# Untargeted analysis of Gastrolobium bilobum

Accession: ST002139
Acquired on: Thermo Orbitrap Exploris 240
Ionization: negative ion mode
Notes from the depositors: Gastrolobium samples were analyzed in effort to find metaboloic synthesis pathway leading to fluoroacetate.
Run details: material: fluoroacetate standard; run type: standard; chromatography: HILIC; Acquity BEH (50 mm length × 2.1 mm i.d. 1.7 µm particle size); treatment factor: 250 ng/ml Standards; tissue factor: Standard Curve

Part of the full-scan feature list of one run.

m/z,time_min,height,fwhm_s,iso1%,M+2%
170.8333,0.05,2.6e4,2,-,-
389.0635,0.05,2.8e4,2,-,-
236.8305,0.06,2.5e4,4,-,-
154.8688,0.06,2.5e4,3,-,-
316.7392,0.06,5.3e4,3,-,-
250.9199,0.06,2.8e4,3,-,-
217.8540,0.06,2.7e4,2,-,-
192.8405,0.06,3.7e4,4,-,-
379.1563,0.06,2.7e4,1,-,-
253.7938,0.06,2.6e4,1,-,-
184.9159,0.06,2.6e4,4,-,-
117.0195,0.07,2.5e4,4,-,-
199.0066,0.07,2.6e4,2,-,-
134.0347,0.08,2.6e4,3,-,-
159.8869,0.08,2.5e4,2,-,-
177.0920,0.08,2.4e4,1,-,-
216.8804,0.09,2.6e4,1,-,-
360.0022,0.09,3.1e4,4,-,-
203.0747,0.09,2.5e4,5,-,-
373.8921,0.09,2.7e4,2,-,-
187.0977,0.10,3.0e4,1,-,-
245.8751,0.10,4.2e4,3,-,-
155.8740,0.10,2.5e4,1,-,-
379.1562,0.10,2.6e4,4,-,-
157.8629,0.11,2.6e4,1,-,-
119.9076,0.11,2.8e4,1,-,-
80.0016,0.12,3.0e4,6,-,-
161.0456,0.12,2.9e4,4,-,-
92.9279,0.12,2.9e4,4,-,-
259.8163,0.12,2.6e4,4,-,-
187.8610,0.12,3.1e4,4,-,-
227.0571,0.13,4.1e4,1,-,-
387.0208,0.13,2.6e4,3,-,-
217.1194,0.13,2.4e4,3,-,-
82.0285,0.13,2.5e4,1,-,-
96.0203,0.14,3.1e4,4,-,-
316.7392,0.14,3.2e4,2,-,-
98.9490,0.14,9.8e4,1,-,-
135.0425,0.14,2.7e4,2,-,-
159.8869,0.14,2.6e4,2,-,-
195.8109,0.14,7.9e4,1,-,-
223.9001,0.14,7.2e4,1,-,-
199.8049,0.14,5.0e4,1,-,-
155.8742,0.14,3.2e4,1,-,-
161.8846,0.14,2.6e4,1,-,-
247.9600,0.14,1.3e5,1,-,-
215.8769,0.14,9.2e4,1,-,-
286.9509,0.14,7.9e4,1,-,-
148.9702,0.14,5.5e4,1,-,-
213.8797,0.15,2.2e5,1,-,-
170.8333,0.15,6.1e4,1,-,-
174.9262,0.15,4.8e4,2,-,-
286.9120,0.15,4.6e4,1,-,-
248.9604,0.15,2.8e5,1,-,-
129.9364,0.15,1.9e5,1,-,-
316.9482,0.15,1.1e5,1,-,-
316.0174,0.15,9.4e4,1,-,-
157.0118,0.15,4.6e4,1,-,-
227.0612,0.15,3.7e4,3,-,-
572.4323,0.15,3.7e4,1,-,-
85.9465,0.15,3.5e4,1,-,-
162.9780,0.15,2.8e4,1,-,-
180.9730,0.15,2.5e5,1,-,-
489.2774,0.15,2.2e5,2,30,-
58.6057,0.15,1.4e5,1,-,-
177.9031,0.15,1.3e5,2,-,-
367.9065,0.15,1.1e5,1,-,-
187.0976,0.15,8.0e4,2,-,-
58.7172,0.15,4.6e4,1,-,-
200.9530,0.15,4.5e4,1,-,-
230.9699,0.15,4.2e4,1,-,-
601.3611,0.15,2.2e5,1,-,-
202.9290,0.15,1.9e5,1,-,-
65.2653,0.15,1.7e5,1,-,-
619.3722,0.15,1.3e5,1,56,-
158.9392,0.15,8.7e4,1,-,-
174.9542,0.15,8.4e4,1,-,-
173.9575,0.15,6.9e4,1,-,-
65.3768,0.15,5.8e4,1,-,-
132.9234,0.15,5.2e4,1,-,-
216.9445,0.15,5.1e4,1,-,-
339.2330,0.16,2.2e5,1,-,-
602.3676,0.16,2.1e5,1,-,-
195.9059,0.16,1.9e5,1,-,-
171.9469,0.16,1.4e5,1,-,-
681.2964,0.16,1.3e5,1,45,-
208.9346,0.16,8.9e4,1,-,-
461.1156,0.16,8.9e4,1,-,-
272.8833,0.16,8.9e4,1,-,-
524.2797,0.16,7.5e4,1,-,-
185.0067,0.16,7.5e4,1,-,-
278.9301,0.16,6.7e4,1,-,-
188.9497,0.16,6.6e4,1,-,-
201.9970,0.16,6.6e4,1,-,-
84.9907,0.16,5.6e4,1,-,-
147.9273,0.16,4.0e4,1,-,-
189.0404,0.16,3.5e4,1,-,-
168.8364,0.16,3.0e4,1,-,-
253.0718,0.16,1.4e5,1,-,-
255.8805,0.16,1.3e5,1,-,-
